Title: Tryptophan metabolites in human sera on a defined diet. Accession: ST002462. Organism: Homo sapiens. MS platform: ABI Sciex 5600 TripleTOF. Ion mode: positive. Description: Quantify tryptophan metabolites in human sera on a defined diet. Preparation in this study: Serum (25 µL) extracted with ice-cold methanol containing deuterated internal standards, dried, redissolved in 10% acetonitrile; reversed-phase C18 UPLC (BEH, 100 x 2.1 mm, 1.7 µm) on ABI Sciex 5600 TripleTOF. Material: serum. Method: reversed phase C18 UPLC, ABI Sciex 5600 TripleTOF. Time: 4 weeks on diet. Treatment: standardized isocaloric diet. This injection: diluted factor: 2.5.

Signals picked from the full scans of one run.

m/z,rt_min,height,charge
193.106,5.37,8.1e1,-
209.965,5.37,7.6e1,-
169.104,5.41,8.8e2,-
231.150,5.41,7.1e2,-
95.093,5.41,5.9e2,-
81.076,5.41,2.8e2,-
105.079,5.41,2.2e2,-
167.088,5.41,1.6e2,-
151.937,5.48,7.1e1,-
213.136,5.52,2.6e2,-
241.915,5.52,1.5e2,-
153.140,5.52,1.5e2,-
158.021,5.52,1.3e2,-
128.082,5.52,1.1e2,-
202.130,5.52,1.0e2,-
196.936,5.52,1.0e2,-
128.119,5.52,9.9e1,-
116.937,5.52,9.2e1,-
239.264,5.52,9.1e1,-
113.117,5.52,8.8e1,-
125.998,5.52,8.7e1,-
141.084,5.52,8.6e1,-
251.194,5.52,7.7e1,-
143.950,5.52,7.4e1,-
169.104,5.56,1.0e3,-
123.092,5.56,5.9e2,-
151.090,5.56,5.0e2,-
111.055,5.56,1.2e2,-
218.136,5.56,8.5e1,-
271.148,5.60,5.6e2,-
187.117,5.60,4.4e2,-
79.060,5.60,3.4e2,-
109.111,5.60,2.5e2,-
93.077,5.60,2.1e2,-
91.062,5.60,1.9e2,-
100.120,5.60,1.6e2,-
111.974,5.60,1.6e2,-
188.080,5.60,1.4e2,-
279.194,5.60,1.1e2,-
77.044,5.60,1.1e2,-
163.092,5.60,1.1e2,-
75.951,5.60,1.0e2,-
115.952,5.60,9.6e1,-
209.957,5.60,9.0e1,-
176.991,5.60,8.5e1,-
111.127,5.60,7.7e1,-
179.089,5.60,7.7e1,-
171.122,5.64,1.9e2,-
303.179,5.64,1.7e2,-
217.886,5.64,1.1e2,-
122.091,5.64,9.0e1,-
355.152,5.64,8.8e1,-
186.005,5.64,8.3e1,-
223.933,5.64,8.1e1,-
235.122,5.67,1.7e2,-
197.936,5.67,1.1e2,-
268.137,5.67,1.0e2,-
124.051,5.67,8.6e1,-
286.953,5.67,8.1e1,-
138.001,5.67,7.8e1,-
258.049,5.71,9.6e2,-
153.070,5.71,1.8e2,-
187.081,5.71,1.4e2,-
172.998,5.71,1.3e2,-
195.121,5.71,1.3e2,-
193.941,5.71,1.2e2,-
191.958,5.71,1.2e2,-
231.150,5.79,1.1e3,-
239.118,5.79,2.7e2,-
139.125,5.79,1.8e2,-
125.977,5.79,1.2e2,-
327.120,5.79,1.1e2,-
218.954,5.79,1.1e2,-
215.996,5.79,1.1e2,-
111.971,5.79,1.1e2,-
156.120,5.79,1.0e2,-
290.895,5.79,1.0e2,-
214.921,5.79,9.5e1,-
465.507,5.79,9.5e1,-
225.940,5.79,8.9e1,-
217.029,5.79,8.0e1,-
116.938,5.83,7.2e1,-
158.099,5.83,7.1e1,-
183.120,5.91,1.1e3,-
333.231,5.91,6.1e2,-
123.092,5.91,6.1e2,-
259.184,5.91,3.6e2,-
223.119,5.91,2.2e2,-
311.245,5.91,2.1e2,-
257.101,5.91,1.9e2,-
199.121,5.91,1.6e2,-
193.105,5.91,1.5e2,-
148.949,5.91,1.1e2,-
184.905,5.91,9.8e1,-
118.133,5.91,7.3e1,-
216.149,5.91,7.1e1,-
156.155,5.98,9.9e2,-
120.092,5.98,3.0e2,-
205.110,5.98,2.8e2,-
149.074,5.98,2.1e2,-
279.158,5.98,1.7e2,-
185.136,5.98,1.6e2,-
139.089,5.98,1.4e2,-
121.076,5.98,1.4e2,-
199.192,5.98,1.2e2,-
224.096,5.98,1.1e2,-
163.958,5.98,1.0e2,-
210.958,5.98,9.9e1,-
119.968,5.98,9.7e1,-
245.924,5.98,9.2e1,-
158.172,5.98,8.6e1,-
259.141,5.98,7.3e1,-
181.139,6.02,6.8e1,-
127.124,6.06,2.4e2,-
111.091,6.06,2.1e2,-
141.105,6.06,1.7e2,-
97.963,6.06,1.4e2,-
197.099,6.06,1.1e2,-
160.113,6.06,9.1e1,-
271.083,6.10,6.7e2,-
137.109,6.10,5.5e2,-
67.059,6.10,5.0e2,-
119.096,6.10,4.2e2,-
225.071,6.10,2.8e2,-
179.125,6.10,2.8e2,-
95.093,6.10,2.5e2,-
217.216,6.10,2.5e2,-
256.116,6.10,2.4e2,-
123.092,6.10,2.1e2,-
81.076,6.10,1.8e2,-
91.061,6.10,1.8e2,-
317.096,6.10,1.6e2,-
207.124,6.10,1.4e2,-
355.114,6.10,1.2e2,-
93.078,6.10,1.1e2,-
182.103,6.10,8.0e1,-
182.137,6.13,5.1e2,-
169.104,6.13,2.2e2,-
196.934,6.13,1.5e2,-
383.346,6.13,1.4e2,-
212.906,6.13,1.3e2,-
145.064,6.13,1.2e2,-
195.969,6.13,1.0e2,-
154.983,6.13,1.0e2,-
140.004,6.13,8.3e1,-
171.167,6.13,8.2e1,-
163.129,6.13,7.0e1,-
186.242,6.21,7.6e2,1
243.147,6.21,1.8e2,-
201.981,6.21,9.3e1,-
97.072,6.21,9.2e1,-
199.124,6.21,8.4e1,-
196.908,6.21,7.2e1,-
125.108,6.25,6.5e2,-
218.049,6.25,5.0e2,-
143.121,6.25,2.1e2,-
186.132,6.25,2.1e2,-
107.095,6.25,1.8e2,-
188.034,6.25,1.3e2,-
158.134,6.25,1.1e2,-
190.049,6.25,9.6e1,-
102.962,6.25,8.5e1,-
102.021,6.25,8.4e1,-
209.964,6.25,7.8e1,-
205.109,6.29,3.3e2,-
132.079,6.29,1.3e2,-
214.168,6.29,9.9e1,-
126.976,6.33,5.7e2,-
215.048,6.33,3.5e2,-
140.083,6.33,1.9e2,-
166.104,6.33,1.7e2,-
303.923,6.33,1.3e2,-
53.847,6.33,1.3e2,-
85.948,6.33,1.2e2,-
94.073,6.33,1.0e2,-
158.018,6.33,9.4e1,-
96.052,6.33,8.9e1,-
64.002,6.33,8.9e1,-
68.998,6.33,7.4e1,-
131.130,6.33,7.2e1,-
98.970,6.36,9.1e2,-
252.188,6.36,8.3e2,-
236.195,6.36,7.1e2,-
303.215,6.36,6.9e2,-
113.973,6.36,6.5e2,-
128.963,6.36,6.5e2,-
125.072,6.36,4.8e2,-
377.265,6.36,4.8e2,-
190.954,6.36,4.3e2,-
171.119,6.36,3.6e2,-
173.098,6.36,3.3e2,-
240.120,6.36,3.2e2,-
219.199,6.36,3.1e2,-
234.120,6.36,2.7e2,-
203.076,6.36,2.7e2,-
157.101,6.36,2.5e2,-
140.107,6.36,2.3e2,-
175.996,6.36,1.9e2,-
185.139,6.36,1.8e2,-
279.192,6.36,1.8e2,-
